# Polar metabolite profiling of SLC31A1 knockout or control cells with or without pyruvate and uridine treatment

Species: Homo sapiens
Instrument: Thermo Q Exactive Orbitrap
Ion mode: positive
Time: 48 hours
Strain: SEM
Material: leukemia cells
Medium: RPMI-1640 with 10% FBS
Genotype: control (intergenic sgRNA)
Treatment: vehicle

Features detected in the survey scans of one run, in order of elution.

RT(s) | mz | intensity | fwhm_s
285 | 187.060 | 2.9e4 | 7
285 | 128.107 | 2.8e4 | 21
287 | 142.050 | 1.6e5 | 28
287 | 158.090 | 6.1e4 | 19
287 | 136.112 | 3.4e4 | 22
287 | 211.169 | 3.1e4 | 30
287 | 308.279 | 2.7e4 | 25
288 | 128.101 | 2.8e5 | 27
288 | 184.097 | 8.1e4 | 69
288 | 90.547 | 5.4e4 | 28
288 | 176.107 | 5.2e4 | 10
288 | 152.107 | 4.9e4 | 27
288 | 169.085 | 4.4e4 | 19
288 | 350.985 | 4.3e4 | 72
288 | 414.083 | 2.7e4 | 21
290 | 187.079 | 6.5e4 | 25
290 | 536.166 | 3.1e4 | 24
290 | 173.038 | 3.0e4 | 19
291 | 379.971 | 1.1e5 | 65
293 | 203.074 | 1.1e5 | 22
293 | 140.071 | 2.7e4 | 18
293 | 395.993 | 2.6e4 | 22
294 | 222.122 | 4.3e4 | 58
294 | 112.021 | 4.0e4 | 46
294 | 293.195 | 2.8e4 | 25
296 | 202.107 | 1.5e5 | 96
296 | 169.973 | 4.8e4 | 69
296 | 311.179 | 3.5e4 | 38
297 | 396.978 | 8.1e4 | 50
297 | 240.086 | 5.4e4 | 71
299 | 90.108 | 2.4e5 | 49
299 | 337.030 | 1.7e5 | 93
299 | 413.779 | 1.0e5 | 43
299 | 103.500 | 7.7e4 | 89
299 | 90.218 | 7.3e4 | 67
299 | 90.106 | 6.3e4 | 52
299 | 90.219 | 4.0e4 | 75
299 | 200.176 | 3.5e4 | 16
299 | 225.087 | 2.8e4 | 16
300 | 414.233 | 8.2e4 | 6
300 | 545.037 | 4.6e4 | 64
300 | 220.107 | 2.9e4 | 21
300 | 90.330 | 2.9e4 | 40
302 | 207.124 | 3.3e4 | 24
303 | 129.066 | 6.9e4 | 83
304 | 245.095 | 5.8e4 | 16
304 | 168.123 | 3.3e4 | 31
306 | 124.021 | 6.6e4 | 35
306 | 351.081 | 2.9e4 | 50
307 | 198.087 | 1.1e5 | 21
307 | 355.111 | 4.6e4 | 18
307 | 276.079 | 4.1e4 | 18
307 | 136.076 | 3.1e4 | 9
309 | 810.002 | 1.2e5 | 15
309 | 398.975 | 5.8e4 | 19
309 | 310.110 | 3.5e4 | 30
309 | 394.015 | 2.8e4 | 19
310 | 94.065 | 3.2e4 | 7
310 | 119.060 | 2.9e4 | 18
310 | 192.050 | 2.8e4 | 41
312 | 304.065 | 1.3e5 | 22
312 | 288.071 | 3.6e4 | 49
312 | 214.032 | 3.5e4 | 59
312 | 251.095 | 3.1e4 | 28
313 | 157.061 | 8.6e4 | 83
313 | 144.102 | 8.2e4 | 28
313 | 188.055 | 6.4e4 | 55
313 | 90.547 | 6.1e4 | 19
313 | 338.034 | 3.3e4 | 18
313 | 157.133 | 3.2e4 | 90
313 | 378.102 | 3.1e4 | 12
315 | 275.076 | 2.7e5 | 21
315 | 124.087 | 2.1e5 | 7
315 | 163.071 | 1.8e5 | 27
315 | 309.126 | 9.7e4 | 19
315 | 285.071 | 9.2e4 | 27
315 | 242.066 | 7.9e4 | 31
315 | 286.055 | 7.4e4 | 19
315 | 140.107 | 5.8e4 | 50
315 | 301.102 | 4.7e4 | 109
315 | 226.132 | 3.9e4 | 16
315 | 108.044 | 3.7e4 | 78
315 | 535.091 | 3.7e4 | 13
315 | 241.082 | 3.4e4 | 27
315 | 385.087 | 3.2e4 | 18
316 | 454.054 | 1.3e5 | 19
316 | 148.097 | 1.2e5 | 19
316 | 132.096 | 7.9e4 | 12
316 | 319.019 | 5.4e4 | 31
318 | 697.015 | 1.8e5 | 25
318 | 271.038 | 1.4e5 | 24
318 | 528.074 | 1.2e5 | 13
318 | 378.074 | 3.8e4 | 37
318 | 818.925 | 3.8e4 | 56
318 | 103.955 | 3.6e4 | 22
318 | 259.044 | 3.4e4 | 16
318 | 369.091 | 2.8e4 | 25
319 | 209.092 | 1.1e5 | 22
319 | 526.022 | 6.8e4 | 15
319 | 134.081 | 3.5e4 | 44
319 | 266.011 | 3.4e4 | 15
319 | 332.097 | 3.2e4 | 38
319 | 146.060 | 3.1e4 | 7
319 | 384.084 | 2.9e4 | 10
321 | 193.090 | 1.2e5 | 40
321 | 403.003 | 8.2e4 | 22
321 | 340.113 | 5.6e4 | 49
321 | 198.076 | 4.2e4 | 30
321 | 182.190 | 4.0e4 | 33
321 | 178.050 | 3.6e4 | 50
322 | 287.087 | 1.2e5 | 40
322 | 323.086 | 6.4e4 | 22
322 | 261.060 | 5.8e4 | 24
322 | 413.081 | 5.2e4 | 18
322 | 192.066 | 5.1e4 | 15
322 | 156.029 | 4.1e4 | 30
322 | 215.074 | 3.9e4 | 43
322 | 203.062 | 3.6e4 | 22
322 | 145.061 | 3.1e4 | 30
322 | 187.096 | 3.1e4 | 25
322 | 136.076 | 3.0e4 | 15
324 | 206.102 | 2.4e5 | 30
324 | 362.079 | 1.4e5 | 52
324 | 316.101 | 1.1e5 | 34
324 | 230.066 | 1.1e5 | 52
324 | 164.055 | 1.0e5 | 30
324 | 182.067 | 9.3e4 | 16
324 | 139.115 | 7.6e4 | 16
324 | 200.055 | 6.1e4 | 25
324 | 229.043 | 3.9e4 | 7
324 | 251.102 | 3.8e4 | 15
324 | 871.935 | 3.8e4 | 19
324 | 190.082 | 3.4e4 | 21
324 | 351.081 | 3.1e4 | 9
325 | 86.060 | 2.2e5 | 44
325 | 215.055 | 1.7e5 | 31
325 | 256.093 | 7.6e4 | 28
325 | 230.113 | 4.7e4 | 34
325 | 170.045 | 4.1e4 | 58
325 | 156.085 | 4.0e4 | 40
325 | 159.121 | 3.9e4 | 35
325 | 387.102 | 3.0e4 | 16
325 | 172.097 | 2.9e4 | 74
325 | 212.103 | 2.8e4 | 43
327 | 361.123 | 1.8e5 | 38
327 | 158.045 | 1.8e5 | 24
327 | 459.069 | 1.6e5 | 37
327 | 289.072 | 9.7e4 | 25
327 | 285.108 | 9.0e4 | 32
327 | 136.022 | 5.5e4 | 166
327 | 212.055 | 5.2e4 | 101
327 | 174.057 | 3.7e4 | 19
327 | 300.107 | 3.4e4 | 9
327 | 227.139 | 3.1e4 | 27
327 | 315.070 | 3.0e4 | 9
327 | 199.071 | 2.9e4 | 21
328 | 286.091 | 2.0e5 | 44
328 | 315.118 | 1.7e5 | 57
328 | 292.113 | 8.4e4 | 35
328 | 284.041 | 7.3e4 | 53
328 | 256.175 | 6.0e4 | 62
328 | 189.051 | 4.7e4 | 19
328 | 290.269 | 3.6e4 | 49
328 | 136.039 | 3.4e4 | 50
328 | 188.129 | 3.3e4 | 50
328 | 264.107 | 3.2e4 | 7
328 | 142.123 | 3.1e4 | 9
328 | 245.194 | 2.9e4 | 9
330 | 112.051 | 1.3e5 | 16
330 | 157.049 | 8.3e4 | 41
330 | 205.118 | 5.4e4 | 37
330 | 311.179 | 4.8e4 | 13
330 | 266.088 | 4.5e4 | 55
330 | 367.004 | 4.4e4 | 34
330 | 277.091 | 4.2e4 | 34
330 | 211.071 | 3.6e4 | 16
330 | 435.937 | 3.3e4 | 13
331 | 106.086 | 1.4e5 | 22
331 | 130.086 | 1.2e5 | 25
331 | 118.081 | 8.9e4 | 6
331 | 300.064 | 8.9e4 | 55
331 | 217.070 | 7.4e4 | 29
331 | 197.044 | 5.1e4 | 38
331 | 250.988 | 4.5e4 | 75
331 | 402.095 | 4.0e4 | 16
331 | 209.044 | 4.0e4 | 24
331 | 306.081 | 3.9e4 | 31
331 | 207.124 | 3.9e4 | 13
331 | 317.085 | 2.9e4 | 13
333 | 217.118 | 1.4e5 | 24
333 | 679.004 | 5.7e4 | 32
333 | 227.055 | 3.6e4 | 37
334 | 158.117 | 3.9e5 | 46
334 | 681.476 | 4.1e4 | 12
334 | 219.057 | 2.8e4 | 15
336 | 347.096 | 9.5e4 | 43
336 | 154.097 | 5.2e4 | 37
336 | 185.083 | 4.4e4 | 35
336 | 186.089 | 4.3e4 | 38
336 | 150.027 | 3.9e4 | 32
